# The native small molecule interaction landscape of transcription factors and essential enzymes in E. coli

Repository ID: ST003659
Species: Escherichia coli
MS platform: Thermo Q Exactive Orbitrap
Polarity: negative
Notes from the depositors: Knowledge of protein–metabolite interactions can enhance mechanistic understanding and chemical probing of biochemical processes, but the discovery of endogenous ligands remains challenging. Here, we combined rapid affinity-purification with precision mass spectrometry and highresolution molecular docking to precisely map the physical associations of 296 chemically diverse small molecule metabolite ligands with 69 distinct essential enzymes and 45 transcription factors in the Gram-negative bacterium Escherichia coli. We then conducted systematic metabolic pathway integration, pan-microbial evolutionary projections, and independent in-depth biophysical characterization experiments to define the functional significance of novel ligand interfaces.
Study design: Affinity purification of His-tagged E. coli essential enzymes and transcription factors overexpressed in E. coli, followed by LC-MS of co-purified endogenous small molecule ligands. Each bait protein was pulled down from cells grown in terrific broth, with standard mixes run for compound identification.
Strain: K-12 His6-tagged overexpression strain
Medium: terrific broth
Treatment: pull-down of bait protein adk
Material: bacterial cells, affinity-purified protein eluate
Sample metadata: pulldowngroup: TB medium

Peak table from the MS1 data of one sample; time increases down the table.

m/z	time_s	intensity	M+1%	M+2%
290.893	376	2.6e4	-	-
307.139	376	2.4e4	-	-
134.864	376	2.4e4	-	-
253.082	376	2.2e4	-	-
403.197	376	2.1e4	-	-
165.058	376	1.8e4	-	-
389.181	376	1.6e4	-	-
125.899	378	1.5e5	-	-
273.883	378	1.3e5	-	-
241.976	378	8.4e4	-	-
197.154	378	2.7e4	-	-
357.228	378	2.5e4	-	-
165.091	378	2.0e4	-	-
168.102	378	1.9e4	-	-
221.066	378	1.9e4	-	-
274.880	379	6.6e4	-	-
145.031	379	2.7e4	-	-
178.814	379	2.5e4	-	-
131.053	379	2.0e4	-	-
226.108	379	2.0e4	-	-
236.979	380	1.0e5	-	-
140.985	380	2.8e4	-	-
307.155	380	2.6e4	-	-
387.202	380	2.0e4	-	-
355.176	380	1.8e4	-	-
170.035	381	2.0e4	-	-
162.913	381	1.9e4	-	-
255.196	383	6.7e4	-	-
334.797	383	2.8e4	-	-
150.008	383	2.1e4	-	-
369.300	384	4.0e4	-	-
255.160	384	2.2e4	-	-
218.104	385	7.4e4	-	-
243.196	385	3.4e4	-	-
311.186	385	2.0e4	-	-
491.286	386	1.9e4	-	-
181.068	386	1.8e4	-	-
236.105	389	1.0e5	-	-
221.154	389	7.5e4	-	-
393.101	389	3.6e4	-	-
161.035	389	2.6e4	-	-
195.138	389	2.4e4	-	-
144.102	389	2.1e4	-	-
309.170	390	1.6e5	19	-
341.233	390	4.6e4	-	-
225.149	390	4.3e4	-	-
209.154	390	3.6e4	-	-
169.122	390	3.4e4	-	-
241.870	391	6.2e4	-	-
295.155	391	5.5e4	-	-
340.795	391	5.4e4	-	-
143.914	391	4.0e4	-	-
177.094	391	4.0e4	-	-
337.796	391	3.8e4	-	-
228.931	391	2.7e4	-	-
339.796	391	2.5e4	-	-
195.065	391	2.4e4	-	-
338.795	392	3.8e4	-	-
152.985	392	2.8e4	-	-
329.233	392	2.6e4	-	-
262.976	394	1.2e5	-	-
147.083	394	6.6e4	-	-
241.180	394	5.1e4	-	-
259.853	394	2.2e4	-	-
315.181	394	2.1e4	-	-
344.979	395	1.3e5	-	-
280.983	395	1.1e5	-	-
397.186	395	4.0e4	-	-
151.987	395	4.0e4	-	-
170.995	395	3.9e4	-	-
201.039	395	2.8e4	-	-
184.874	395	2.3e4	-	-
241.038	396	8.8e4	-	-
355.204	396	6.1e4	-	-
411.347	396	5.2e4	-	-
217.180	396	5.0e4	-	-
122.966	396	2.9e4	-	-
225.025	396	2.4e4	-	-
342.798	396	2.3e4	-	-
198.149	397	2.2e4	-	-
191.055	399	4.5e4	-	-
415.234	399	2.2e4	-	-
325.238	400	4.3e4	-	-
228.983	400	3.0e4	-	-
463.291	400	2.6e4	-	-
162.048	400	2.6e4	-	-
122.032	400	2.3e4	-	-
417.249	400	2.3e4	-	-
135.080	400	2.2e4	-	-
253.082	400	2.1e4	-	-
187.112	401	4.8e4	-	-
214.181	401	4.2e4	-	-
163.087	401	3.3e4	-	-
325.202	401	2.3e4	-	-
279.917	402	1.2e5	-	-
197.154	402	5.8e4	-	-
315.254	402	4.0e4	-	-
110.023	402	2.8e4	-	-
150.055	402	2.4e4	-	-
226.108	402	2.1e4	-	-
248.080	404	1.1e5	-	-
399.275	404	5.3e4	-	-
157.013	404	2.1e4	-	-
235.871	405	2.8e4	-	-
394.975	406	9.2e4	-	-
169.848	406	8.1e4	-	-
250.144	406	7.6e4	-	-
167.850	406	7.2e4	-	-
149.955	406	6.1e4	-	-
262.818	406	5.5e4	-	-
286.002	406	5.0e4	-	-
301.038	406	3.8e4	-	-
116.894	406	3.8e4	-	-
153.018	406	3.7e4	-	-
201.040	406	3.6e4	-	-
227.985	406	3.6e4	-	-
178.814	406	3.4e4	-	-
262.852	406	3.0e4	-	-
149.023	406	2.7e4	-	-
179.034	406	2.7e4	-	-
301.093	406	2.6e4	-	-
299.186	406	2.6e4	-	-
240.087	406	2.5e4	-	-
137.034	406	2.5e4	-	-
127.002	406	2.4e4	-	-
383.280	407	6.7e4	-	-
431.218	407	5.4e4	-	-
191.110	407	4.3e4	-	-
146.992	407	3.4e4	-	-
248.581	407	3.2e4	-	-
298.246	407	2.9e4	-	-
212.092	407	2.3e4	-	-
453.394	409	6.1e4	-	-
286.976	409	5.7e4	-	-
327.254	409	5.3e4	-	-
357.155	409	3.4e4	-	-
194.071	410	1.1e5	-	-
136.039	410	3.5e4	-	-
177.040	411	8.8e4	-	-
150.008	411	5.3e4	-	-
315.136	411	3.8e4	-	-
270.215	411	3.1e4	-	-
242.220	411	2.7e4	-	-
177.076	412	1.6e5	-	-
214.832	412	1.3e5	-	-
279.127	412	9.5e4	-	-
474.966	412	6.4e4	-	-
244.997	412	5.4e4	-	-
205.071	412	5.4e4	-	-
380.032	412	5.3e4	-	-
387.311	412	4.2e4	-	-
260.818	412	4.1e4	-	-
170.118	412	3.7e4	-	-
169.069	412	3.5e4	-	-
173.099	412	3.3e4	-	-
211.060	412	2.3e4	-	-
475.246	414	1.0e5	-	-
175.024	414	3.3e4	-	-
297.098	414	3.1e4	-	-
358.993	414	3.1e4	-	-
188.092	414	2.8e4	-	-
444.972	415	1.3e5	-	-
147.029	415	6.0e4	-	-
166.993	415	3.4e4	-	-
185.111	415	2.8e4	-	-
244.874	415	2.7e4	-	-
285.171	415	2.6e4	-	-
224.027	415	2.4e4	-	-
277.144	416	1.4e5	-	-
212.165	416	5.2e4	-	-
225.185	416	4.6e4	-	-
387.166	416	3.0e4	-	-
150.055	416	2.9e4	-	-
161.099	417	8.0e4	-	-
293.124	417	4.0e4	-	-
385.296	417	3.7e4	-	-
116.961	417	3.7e4	-	-
317.037	417	3.1e4	-	-
144.054	417	2.6e4	-	-
367.285	419	6.6e4	-	-
243.196	419	3.4e4	-	-
209.081	419	2.7e4	-	-
277.180	420	5.9e4	-	-
441.322	420	3.8e4	-	-
256.819	420	3.0e4	-	-
355.285	421	1.3e5	-	-
249.149	421	5.4e4	-	-
205.126	421	5.3e4	-	-
295.227	421	4.0e4	-	-
116.893	421	3.1e4	-	-
283.228	422	3.0e4	-	-
369.155	422	2.9e4	-	-
163.075	423	1.2e5	-	-
425.327	423	5.5e4	-	-
343.158	423	5.0e4	-	-
339.290	425	1.3e5	-	-
151.057	426	6.9e4	-	-
225.149	426	2.8e4	-	-
118.931	427	1.1e5	-	-
369.301	427	8.6e4	-	-
371.316	427	7.6e4	-	-
283.137	427	5.7e4	-	-
134.864	427	5.6e4	-	-
216.830	427	5.6e4	-	-
239.201	427	4.9e4	-	-
325.165	427	3.9e4	-	-
261.098	427	3.9e4	-	-
230.945	427	3.9e4	-	-
257.066	427	3.8e4	-	-
149.951	427	3.8e4	-	-
138.018	427	3.6e4	-	-
231.050	427	3.3e4	-	-
297.098	427	3.2e4	-	-
297.170	427	3.0e4	-	-
199.115	428	1.1e5	-	-
127.896	428	1.1e5	-	-
544.966	428	7.1e4	-	-
243.087	428	6.7e4	-	-
256.846	428	5.7e4	-	-
199.006	428	5.6e4	-	-
132.922	428	3.8e4	-	-
182.045	428	3.8e4	-	-
307.140	428	3.2e4	-	-
301.092	428	3.1e4	-	-
369.191	428	3.0e4	-	-
110.023	428	2.9e4	-	-
505.257	430	5.9e4	-	-
298.246	430	4.7e4	-	-
191.107	430	4.5e4	-	-
156.011	430	3.5e4	-	-
403.233	431	3.5e4	-	-
311.113	431	3.2e4	-	-
212.834	432	1.2e5	-	-
115.919	432	8.2e4	-	-
245.030	432	7.5e4	-	-
468.281	432	6.4e4	-	-
175.115	432	6.2e4	-	-
309.153	432	5.2e4	-	-
353.306	432	4.8e4	-	-
172.060	432	4.6e4	-	-
454.051	432	4.6e4	-	-
257.212	432	4.4e4	-	-
234.157	432	4.0e4	-	-
158.045	432	3.9e4	-	-
357.174	432	3.8e4	-	-
349.186	432	3.6e4	-	-
194.988	432	3.3e4	-	-
209.154	432	2.7e4	-	-
361.205	433	1.6e5	-	-
120.995	433	1.2e5	-	-
226.006	433	4.9e4	-	-
181.086	433	4.1e4	-	-
385.223	433	4.0e4	-	-
187.115	433	3.5e4	-	-
225.024	434	1.8e5	-	-
219.142	434	7.0e4	-	-
482.188	434	5.8e4	-	-
317.070	434	4.2e4	-	-
225.795	434	3.6e4	-	-
325.129	434	3.4e4	-	-
255.160	434	3.3e4	-	-
146.986	434	3.2e4	-	-
349.130	436	1.4e5	-	-
439.112	436	1.2e5	-	-
466.247	436	1.2e5	-	-
452.232	436	1.0e5	-	-
445.258	436	9.3e4	-	-
405.065	436	7.9e4	-	-
657.210	436	6.0e4	-	-
227.004	436	3.3e4	-	-
409.259	437	1.1e5	-	-
673.419	437	9.2e4	-	-
173.099	437	4.1e4	-	-
316.779	438	4.3e4	-	-
285.171	438	3.2e4	-	-
309.170	438	3.0e4	-	-
119.049	439	1.7e5	-	-
453.285	439	1.6e5	-	-
132.899	439	1.4e5	-	-
294.830	439	1.1e5	-	-
175.075	439	1.1e5	-	-
275.169	439	6.8e4	-	-
273.883	439	6.6e4	-	-
214.858	439	6.4e4	-	-
651.350	439	4.9e4	-	-
303.018	439	4.9e4	-	-
197.117	439	4.8e4	-	-
355.176	439	4.7e4	-	-
397.332	440	1.8e5	-	-
301.005	440	1.4e5	-	-
323.169	440	1.2e5	-	-
137.891	440	1.1e5	-	-
177.091	440	4.2e4	-	-
695.376	440	3.8e4	-	-
315.108	440	3.7e4	-	-
369.155	440	3.0e4	-	-
467.373	441	6.2e4	-	-
285.207	441	3.5e4	-	-
541.337	443	1.8e5	-	-
192.910	443	6.7e4	-	-
243.018	443	5.8e4	-	-
216.830	443	5.3e4	-	-
229.965	443	5.1e4	-	-
241.976	443	5.0e4	-	-
230.945	443	4.2e4	-	-
413.217	443	3.9e4	-	-
383.170	443	3.3e4	-	-
160.060	444	1.3e5	-	-
411.093	444	8.2e4	-	-
375.024	445	6.7e4	-	-
315.058	445	6.4e4	-	-
196.902	445	5.6e4	-	-
132.922	445	5.0e4	-	-
169.122	445	3.8e4	-	-
230.962	445	3.7e4	-	-
411.347	446	6.9e4	-	-
169.016	446	6.0e4	-	-
385.186	446	5.5e4	-	-
125.096	446	5.2e4	-	-
355.139	446	4.6e4	-	-
397.186	446	4.4e4	-	-
259.819	446	4.2e4	-	-
198.113	446	3.9e4	-	-
136.039	446	3.9e4	-	-
385.223	446	3.8e4	-	-
319.140	446	3.7e4	-	-
321.155	446	3.4e4	-	-
271.155	446	3.2e4	-	-
301.238	447	1.6e5	-	-
183.138	447	4.7e4	-	-
146.986	447	4.4e4	-	-
194.045	447	4.2e4	-	-
339.181	447	4.1e4	-	-
297.098	447	4.1e4	-	-
165.055	447	4.0e4	-	-
158.081	447	3.4e4	-	-
223.133	449	6.2e4	-	-
189.131	449	5.7e4	-	-
202.071	449	4.8e4	-	-
389.181	449	4.5e4	-	-
149.060	450	1.6e5	-	-
149.096	450	5.3e4	-	-
373.044	450	4.3e4	-	-
409.166	451	1.5e5	-	-
136.006	451	1.2e5	-	-
337.184	451	9.3e4	-	-
499.149	451	5.9e4	-	-
311.974	451	5.8e4	-	-
431.228	451	5.3e4	-	-
316.779	451	4.5e4	-	-
613.321	451	4.2e4	-	-
365.176	452	9.5e4	-	-
399.990	452	9.5e4	-	-
673.357	452	8.6e4	-	-
387.184	452	6.8e4	-	-
468.243	452	6.8e4	-	-
441.262	452	5.3e4	-	-
465.101	452	5.1e4	-	-
134.864	452	5.0e4	-	-
285.243	452	4.8e4	-	-
122.023	453	9.3e4	-	-
731.477	455	1.5e5	-	-
708.454	455	8.5e4	-	-
223.797	455	7.7e4	-	-
297.279	455	7.2e4	-	-
164.060	455	6.8e4	-	-
733.453	455	6.4e4	-	-
181.035	455	6.3e4	-	-
284.974	455	4.7e4	-	-
225.795	455	3.5e4	-	-
359.262	456	1.7e5	20	-
459.202	456	1.4e5	-	-
217.853	456	1.3e5	-	-
451.379	456	6.4e4	-	-
219.102	456	5.8e4	-	-
221.800	456	5.2e4	-	-
423.260	456	4.9e4	-	-
182.045	456	4.0e4	-	-
303.199	456	3.6e4	-	-
299.026	457	1.4e5	-	-
177.040	457	5.1e4	-	-
196.061	458	4.3e4	-	-
653.301	459	6.5e4	-	-
297.046	459	4.3e4	-	-
551.176	459	4.1e4	-	-
439.379	460	1.4e5	-	-
335.171	460	1.0e5	-	-
313.238	460	8.7e4	-	-
439.125	460	6.9e4	-	-
202.071	460	5.9e4	-	-
119.034	460	4.7e4	-	-
201.039	460	4.0e4	-	-
174.076	462	5.0e4	-	-
203.146	462	4.4e4	-	-
332.173	463	8.8e4	-	-
167.034	463	4.6e4	-	-
194.988	463	4.1e4	-	-
265.263	463	4.0e4	-	-
227.055	463	3.9e4	-	-
274.138	463	3.7e4	-	-
